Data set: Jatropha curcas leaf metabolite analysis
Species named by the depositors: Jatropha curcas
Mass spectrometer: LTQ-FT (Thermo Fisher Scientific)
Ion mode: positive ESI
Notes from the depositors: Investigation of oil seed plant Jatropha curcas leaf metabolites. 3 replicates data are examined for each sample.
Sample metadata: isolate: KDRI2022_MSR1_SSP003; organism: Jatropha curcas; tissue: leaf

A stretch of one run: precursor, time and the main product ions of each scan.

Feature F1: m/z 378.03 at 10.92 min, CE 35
[
309.97;1.00
]

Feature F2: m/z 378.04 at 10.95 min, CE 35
[
309.98;1.00
]

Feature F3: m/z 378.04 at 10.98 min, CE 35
[
309.99;1.00
]

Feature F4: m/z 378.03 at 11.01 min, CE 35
[
309.97;1.00
]

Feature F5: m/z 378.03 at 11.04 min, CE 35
[
309.97;1.00
]

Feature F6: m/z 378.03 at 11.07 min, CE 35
[
309.96;1.00
]

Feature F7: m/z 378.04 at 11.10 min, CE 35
[
309.97;1.00
]

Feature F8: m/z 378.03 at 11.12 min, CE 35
[
309.96;1.00
]

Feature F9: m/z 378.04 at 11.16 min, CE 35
[
309.96;1.00
]

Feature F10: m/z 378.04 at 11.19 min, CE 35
[
309.98;1.00
]

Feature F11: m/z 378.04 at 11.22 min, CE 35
[
309.97;1.00
]

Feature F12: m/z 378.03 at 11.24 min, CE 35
[
310.02;1.00
]

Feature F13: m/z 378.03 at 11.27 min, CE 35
[
309.95;1.00
]

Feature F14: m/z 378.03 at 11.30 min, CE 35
[
309.97;1.00
]

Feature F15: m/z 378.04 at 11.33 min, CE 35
[
309.95;1.00
]

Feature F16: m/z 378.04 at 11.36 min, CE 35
[
309.99;1.00
]

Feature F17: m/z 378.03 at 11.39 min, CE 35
[
309.97;1.00
]

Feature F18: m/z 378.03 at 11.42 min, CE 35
[
309.96;1.00
]

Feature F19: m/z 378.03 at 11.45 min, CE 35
[
309.98;1.00
]

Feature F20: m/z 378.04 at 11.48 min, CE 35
[
309.97;1.00
]

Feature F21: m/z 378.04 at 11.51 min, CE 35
[
309.95;1.00
]

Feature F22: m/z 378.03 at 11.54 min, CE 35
[
310.00;1.00
]

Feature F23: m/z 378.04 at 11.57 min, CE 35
[
309.94;1.00
]

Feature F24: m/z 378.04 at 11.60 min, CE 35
[
309.95;1.00
]

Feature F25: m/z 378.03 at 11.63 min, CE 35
[
309.97;1.00
]

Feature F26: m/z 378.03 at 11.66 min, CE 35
[
309.97;1.00
]

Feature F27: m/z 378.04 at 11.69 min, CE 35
[
309.97;1.00
]

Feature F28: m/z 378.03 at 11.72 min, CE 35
[
309.96;1.00
]

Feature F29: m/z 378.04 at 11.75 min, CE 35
[
309.98;1.00
]

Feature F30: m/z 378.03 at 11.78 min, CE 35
[
309.99;1.00
]

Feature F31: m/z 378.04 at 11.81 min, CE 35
[
309.99;1.00
]

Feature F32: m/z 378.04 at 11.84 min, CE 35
[
309.97;1.00
]

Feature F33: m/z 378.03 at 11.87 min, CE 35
[
309.98;1.00
]

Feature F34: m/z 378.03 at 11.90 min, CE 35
[
309.95;1.00
]

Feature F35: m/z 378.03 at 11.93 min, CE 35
[
310.05;1.00
]

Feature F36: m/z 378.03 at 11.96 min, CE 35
[
309.95;1.00
]

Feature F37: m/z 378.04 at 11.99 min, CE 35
[
309.96;1.00
]

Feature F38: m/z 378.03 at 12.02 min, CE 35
[
309.98;1.00
]

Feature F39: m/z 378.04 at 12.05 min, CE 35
[
309.98;1.00
]

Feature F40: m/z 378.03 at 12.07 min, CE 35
[
309.94;1.00
]

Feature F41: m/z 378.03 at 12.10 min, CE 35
[
309.97;1.00
]

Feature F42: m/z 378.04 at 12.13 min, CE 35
[
309.99;1.00
]

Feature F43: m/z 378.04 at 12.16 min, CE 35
[
309.98;1.00
]

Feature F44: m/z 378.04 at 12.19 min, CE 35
[
309.97;1.00
]

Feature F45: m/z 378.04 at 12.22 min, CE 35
[
309.95;1.00
]

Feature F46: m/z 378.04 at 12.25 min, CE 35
[
309.97;1.00
]

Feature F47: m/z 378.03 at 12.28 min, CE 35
[
309.95;1.00
]

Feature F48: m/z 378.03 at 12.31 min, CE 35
[
309.98;1.00
]

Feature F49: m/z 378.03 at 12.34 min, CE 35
[
309.97;1.00
]

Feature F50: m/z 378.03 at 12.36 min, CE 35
[
309.94;1.00
]

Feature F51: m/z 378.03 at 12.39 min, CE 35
[
309.98;1.00
]

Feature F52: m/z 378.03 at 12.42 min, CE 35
[
309.98;1.00
]

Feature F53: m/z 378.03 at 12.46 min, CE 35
[
309.98;1.00
]

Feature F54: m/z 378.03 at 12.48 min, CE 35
[
309.99;1.00
]

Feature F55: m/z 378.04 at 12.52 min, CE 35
[
309.98;1.00
]

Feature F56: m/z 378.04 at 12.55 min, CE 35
[
309.97;1.00
]

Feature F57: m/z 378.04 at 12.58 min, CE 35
[
309.98;1.00
]

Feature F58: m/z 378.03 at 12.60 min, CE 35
[
309.96;1.00
]

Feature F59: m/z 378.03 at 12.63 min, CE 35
[
309.98;1.00
]

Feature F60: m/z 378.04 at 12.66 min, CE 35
[
309.99;1.00
]

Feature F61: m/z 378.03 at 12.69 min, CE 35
[
309.97;1.00
]

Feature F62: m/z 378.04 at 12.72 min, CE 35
[
310.00;1.00
]

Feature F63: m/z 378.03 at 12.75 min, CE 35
[
309.96;1.00
]
